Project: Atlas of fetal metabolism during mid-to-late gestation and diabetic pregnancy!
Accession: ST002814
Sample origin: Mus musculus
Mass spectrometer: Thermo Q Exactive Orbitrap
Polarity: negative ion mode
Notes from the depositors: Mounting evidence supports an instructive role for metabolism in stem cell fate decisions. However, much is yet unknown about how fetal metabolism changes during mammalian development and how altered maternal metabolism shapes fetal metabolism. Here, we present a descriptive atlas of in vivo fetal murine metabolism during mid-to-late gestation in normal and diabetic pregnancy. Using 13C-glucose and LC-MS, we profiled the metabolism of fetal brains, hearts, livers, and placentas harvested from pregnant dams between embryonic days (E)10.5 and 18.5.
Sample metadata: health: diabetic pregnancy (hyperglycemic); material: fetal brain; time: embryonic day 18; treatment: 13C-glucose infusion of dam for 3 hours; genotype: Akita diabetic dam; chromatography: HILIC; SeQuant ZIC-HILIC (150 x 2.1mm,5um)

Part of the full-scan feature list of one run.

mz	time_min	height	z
92.0300	4.28	2.1e5	-
433.0723	4.28	2.0e5	1
71.0124	4.28	1.8e5	-
92.0451	4.28	1.4e5	-
182.9881	4.28	1.1e5	-
233.0829	4.28	7.1e4	-
328.0444	4.28	6.7e4	-
333.0931	4.28	6.2e4	-
437.0663	4.28	5.7e4	-
481.1925	4.28	5.4e4	-
187.0118	4.28	2.9e4	-
172.9857	4.28	2.9e4	-
94.9892	4.28	2.7e4	-
186.9734	4.28	2.7e4	-
334.0258	4.28	2.5e4	-
167.0525	4.28	2.3e4	-
178.0709	4.28	2.0e4	-
270.9749	4.33	2.2e5	-
89.0273	4.33	2.2e5	-
89.0293	4.33	1.7e5	-
92.0366	4.33	8.5e4	-
88.9985	4.33	7.2e4	-
174.0396	4.33	5.4e4	-
324.0739	4.33	5.0e4	-
99.0071	4.33	5.0e4	-
281.0353	4.33	5.0e4	-
322.0913	4.33	5.0e4	-
390.1147	4.33	4.8e4	-
239.0392	4.33	4.7e4	-
92.0375	4.33	4.7e4	-
88.9526	4.33	4.0e4	-
93.0338	4.33	4.0e4	-
273.9848	4.33	3.6e4	-
88.9339	4.33	3.6e4	-
289.9849	4.33	3.6e4	-
133.0299	4.33	3.5e4	-
211.0076	4.33	3.3e4	-
157.0117	4.39	2.1e5	-
224.0215	4.39	1.8e5	-
279.0382	4.39	1.6e5	-
379.0998	4.39	1.3e5	-
217.0343	4.39	1.0e5	-
287.9890	4.39	1.0e5	-
435.0882	4.39	9.7e4	-
115.0022	4.39	8.7e4	-
291.9955	4.39	8.4e4	-
192.0664	4.39	7.9e4	-
188.0599	4.39	7.0e4	-
92.0201	4.39	5.6e4	-
192.9969	4.39	5.3e4	-
231.0977	4.39	5.1e4	-
197.0044	4.39	4.9e4	-
300.1097	4.39	4.9e4	-
201.0565	4.39	4.3e4	-
111.0497	4.39	3.2e4	-
172.0603	4.39	3.2e4	-
149.0546	4.39	3.2e4	-
164.0340	4.39	2.9e4	-
376.1716	4.39	2.8e4	-
246.9609	4.39	2.8e4	-
130.0642	4.39	2.7e4	-
401.0814	4.39	2.7e4	-
191.0702	4.39	2.2e4	-
173.0920	4.39	2.2e4	-
191.0627	4.39	2.1e4	-
168.0571	4.39	2.0e4	-
315.0327	4.39	1.5e4	-
370.9535	4.39	1.4e4	-
374.1559	4.44	2.3e5	1
170.9956	4.44	2.2e5	-
92.0433	4.44	2.1e5	1
130.1032	4.44	1.5e5	-
223.0384	4.44	1.4e5	-
346.1181	4.44	1.4e5	1
183.0290	4.44	9.7e4	-
293.0510	4.44	8.4e4	-
182.9698	4.44	7.2e4	-
413.1666	4.44	6.4e4	-
451.1457	4.44	6.0e4	-
174.0760	4.44	5.6e4	-
246.0804	4.44	4.8e4	-
136.0269	4.44	4.5e4	-
366.9621	4.44	4.4e4	-
232.9237	4.44	4.3e4	-
158.0809	4.44	4.1e4	-
307.0606	4.44	3.9e4	-
278.0697	4.44	3.9e4	-
184.8947	4.44	3.5e4	-
166.1094	4.44	3.0e4	-
142.0858	4.44	2.8e4	-
118.0213	4.44	2.1e4	-
166.0648	4.44	2.1e4	-
130.1251	4.49	1.7e5	-
130.0910	4.49	1.2e5	-
130.0805	4.49	1.2e5	-
304.0517	4.49	1.1e5	-
226.0824	4.49	1.0e5	-
131.0829	4.49	6.2e4	-
118.0495	4.49	5.2e4	-
336.8977	4.49	5.2e4	-
398.0864	4.49	5.0e4	-
269.9785	4.49	4.9e4	-
288.1069	4.49	4.7e4	-
154.9459	4.49	4.6e4	-
381.0416	4.49	4.0e4	-
305.1359	4.49	3.7e4	-
461.1511	4.49	3.6e4	-
339.0494	4.49	3.5e4	-
144.0441	4.49	3.2e4	-
135.0465	4.49	3.2e4	-
208.9335	4.49	3.0e4	-
283.1632	4.49	2.9e4	-
152.0340	4.49	2.7e4	-
205.0895	4.49	2.7e4	-
249.1488	4.49	2.1e4	-
220.1181	4.49	2.0e4	-
207.0764	4.55	2.1e5	-
193.0706	4.55	1.7e5	-
152.0504	4.55	5.4e4	-
145.0128	4.55	4.8e4	-
343.1149	4.55	3.6e4	-
276.0176	4.55	3.4e4	-
248.0770	4.55	3.0e4	-
166.0309	4.55	2.6e4	-
135.0124	4.55	2.4e4	-
820.5683	4.55	1.9e4	-
134.9878	4.55	1.8e4	-
169.0163	4.60	1.8e5	-
325.9665	4.60	1.3e5	-
202.1074	4.60	1.0e5	-
130.0899	4.60	9.3e4	-
372.1044	4.60	8.4e4	-
342.0127	4.60	5.3e4	-
153.0004	4.60	4.5e4	-
130.0939	4.60	3.5e4	-
363.0891	4.60	3.2e4	-
298.0230	4.60	3.2e4	-
310.1289	4.60	2.8e4	-
94.9690	4.60	2.7e4	-
142.9947	4.60	1.8e4	-
117.0350	4.60	1.5e4	-
322.1134	4.65	1.5e5	1
160.0965	4.65	1.2e5	-
301.9998	4.65	8.9e4	-
158.1173	4.65	8.6e4	-
370.0913	4.65	5.4e4	-
151.9959	4.65	5.1e4	-
264.0733	4.65	4.7e4	-
151.9511	4.65	4.5e4	-
270.1012	4.65	4.4e4	-
170.0792	4.65	4.3e4	-
343.0625	4.65	4.1e4	-
173.9829	4.65	4.0e4	-
159.0763	4.65	3.6e4	-
348.0902	4.65	3.6e4	-
197.0209	4.65	3.2e4	-
239.0643	4.65	2.9e4	-
260.1285	4.65	2.8e4	-
128.0176	4.65	2.7e4	-
288.0576	4.65	2.4e4	-
339.1218	4.65	2.4e4	-
236.0589	4.65	2.2e4	-
215.0551	4.65	2.2e4	-
184.0968	4.65	2.1e4	-
132.0474	4.65	1.8e4	-
137.0341	4.65	1.8e4	-
130.0458	4.71	1.6e5	-
130.0809	4.71	1.2e5	-
182.8960	4.71	8.0e4	-
264.1082	4.71	7.5e4	-
411.1260	4.71	6.7e4	-
267.0827	4.71	5.6e4	-
144.9741	4.71	5.5e4	-
130.0662	4.71	5.3e4	-
130.0925	4.71	4.8e4	-
131.0440	4.71	4.6e4	-
308.0726	4.71	4.0e4	-
316.1157	4.71	3.9e4	-
130.0970	4.71	3.7e4	-
182.9299	4.71	3.0e4	-
130.0735	4.71	2.1e4	-
176.0552	4.76	2.1e5	1
130.0687	4.76	2.0e5	-
130.1017	4.76	2.0e5	-
89.0459	4.76	1.9e5	-
280.0778	4.76	1.3e5	1
146.9646	4.76	9.0e4	-
130.0762	4.76	4.5e4	-
179.0655	4.76	3.6e4	-
196.0716	4.76	3.5e4	-
308.0803	4.76	2.6e4	-
313.9303	4.76	2.5e4	-
447.2084	4.76	2.2e4	-
444.1976	4.76	2.0e4	-
166.0605	4.76	2.0e4	-
134.9717	4.76	1.5e4	-
235.9528	4.81	2.2e5	-
280.0854	4.81	1.1e5	-
236.0040	4.81	1.1e5	-
310.0960	4.81	9.8e4	1
